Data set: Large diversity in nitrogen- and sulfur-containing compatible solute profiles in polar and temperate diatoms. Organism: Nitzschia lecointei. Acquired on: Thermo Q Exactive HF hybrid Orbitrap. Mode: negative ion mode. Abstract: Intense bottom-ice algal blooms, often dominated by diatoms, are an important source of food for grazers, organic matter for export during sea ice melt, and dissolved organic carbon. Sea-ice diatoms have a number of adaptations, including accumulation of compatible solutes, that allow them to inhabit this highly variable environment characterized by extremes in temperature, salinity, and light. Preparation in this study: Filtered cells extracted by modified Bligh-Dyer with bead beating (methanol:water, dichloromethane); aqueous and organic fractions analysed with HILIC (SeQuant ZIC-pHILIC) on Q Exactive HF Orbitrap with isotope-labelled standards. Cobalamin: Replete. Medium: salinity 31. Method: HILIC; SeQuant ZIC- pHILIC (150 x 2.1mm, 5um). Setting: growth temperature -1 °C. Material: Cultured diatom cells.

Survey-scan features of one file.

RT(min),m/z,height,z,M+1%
16.98,60.983,1.3e6,-,-
17.01,90.970,1.0e6,-,-
17.03,91.029,1.6e6,-,-
17.03,65.013,1.1e6,-,-
17.03,131.035,8.3e5,-,-
17.03,134.035,7.2e5,-,-
17.03,118.040,7.2e5,-,-
17.06,60.967,7.4e5,-,-
17.11,106.040,8.4e6,-,-
17.11,107.035,3.0e6,-,-
17.11,109.040,2.6e6,-,-
17.11,145.051,1.0e6,-,-
17.11,148.051,8.6e5,-,-
17.11,136.051,8.4e5,-,-
17.11,92.024,7.8e5,-,-
17.11,122.035,7.8e5,-,-
17.11,121.051,7.7e5,-,-
17.11,120.056,7.6e5,-,-
17.11,82.029,7.4e5,-,-
17.11,163.062,7.2e5,-,-
17.12,96.959,2.3e6,-,-
17.12,83.024,2.1e6,-,-
17.14,60.982,9.7e5,-,-
17.27,61.000,1.2e6,-,-
17.31,60.983,1.1e6,-,-
17.33,96.959,2.2e6,-,-
17.33,65.013,1.1e6,-,-
17.33,122.035,7.5e5,-,-
17.41,106.040,9.3e6,-,-
17.41,131.035,7.6e5,-,-
17.42,68.013,8.6e5,-,-
17.44,60.967,8.7e5,-,-
17.52,61.002,1.0e6,-,-
17.55,60.983,1.2e6,-,-
17.57,109.040,1.9e6,-,-
17.71,109.040,2.5e6,-,-
17.71,145.051,1.4e6,-,-
17.71,68.013,8.3e5,-,-
17.71,136.051,7.6e5,-,-
17.79,60.983,1.0e6,-,-
17.85,96.959,1.9e6,-,-
17.93,60.983,1.2e6,-,-
18.04,96.959,1.7e6,-,-
18.12,60.983,1.2e6,-,-
18.19,109.040,2.0e6,-,-
18.19,83.024,2.0e6,-,-
18.19,65.013,9.4e5,-,-
18.20,82.029,7.2e5,-,-
18.22,61.001,1.1e6,-,-
18.23,61.996,9.8e5,-,-
18.25,60.983,1.0e6,-,-
18.31,61.000,1.3e6,-,-
18.39,60.983,1.2e6,-,-
18.50,60.983,1.0e6,-,-
18.53,96.959,1.9e6,-,-
18.56,60.983,1.1e6,-,-
18.56,61.000,1.1e6,-,-
18.71,60.983,1.1e6,-,-
18.71,60.967,1.0e6,-,-
18.75,96.959,1.9e6,-,-
18.75,90.970,1.0e6,-,-
18.80,61.001,1.2e6,-,-
18.83,173.104,2.5e6,1,7
18.83,60.967,1.0e6,-,-
18.88,96.959,1.8e6,-,-
18.91,60.983,1.2e6,-,-
18.98,60.967,8.2e5,-,-
19.00,60.967,9.4e5,-,-
19.02,61.017,8.5e5,-,-
19.03,83.024,2.6e6,-,-
19.03,65.013,1.3e6,-,-
19.03,68.013,1.0e6,-,-
19.03,148.051,9.3e5,-,-
19.03,92.024,9.2e5,-,-
19.03,82.029,7.7e5,-,-
19.05,60.983,1.2e6,-,-
19.15,94.979,1.4e6,-,-
19.19,107.035,4.1e6,-,-
19.19,92.024,1.0e6,-,-
19.19,163.062,9.9e5,-,-
19.19,134.035,9.4e5,-,-
19.19,118.040,7.9e5,-,-
19.22,61.001,1.4e6,-,-
19.28,83.024,2.8e6,-,-
19.30,106.040,1.1e7,1,5
19.30,109.040,2.9e6,-,-
19.30,132.056,2.0e6,-,-
19.30,145.051,1.3e6,-,-
19.30,148.051,1.1e6,-,-
19.30,131.035,1.0e6,-,-
19.30,105.045,9.6e5,-,-
19.30,136.051,9.5e5,-,-
19.30,82.029,7.9e5,-,-
19.30,171.067,7.2e5,-,-
19.41,130.040,7.2e5,-,-
19.47,60.983,1.1e6,-,-
19.49,83.024,2.3e6,-,-
19.49,65.013,1.0e6,-,-
19.52,96.959,1.7e6,-,-
19.55,60.967,8.1e5,-,-
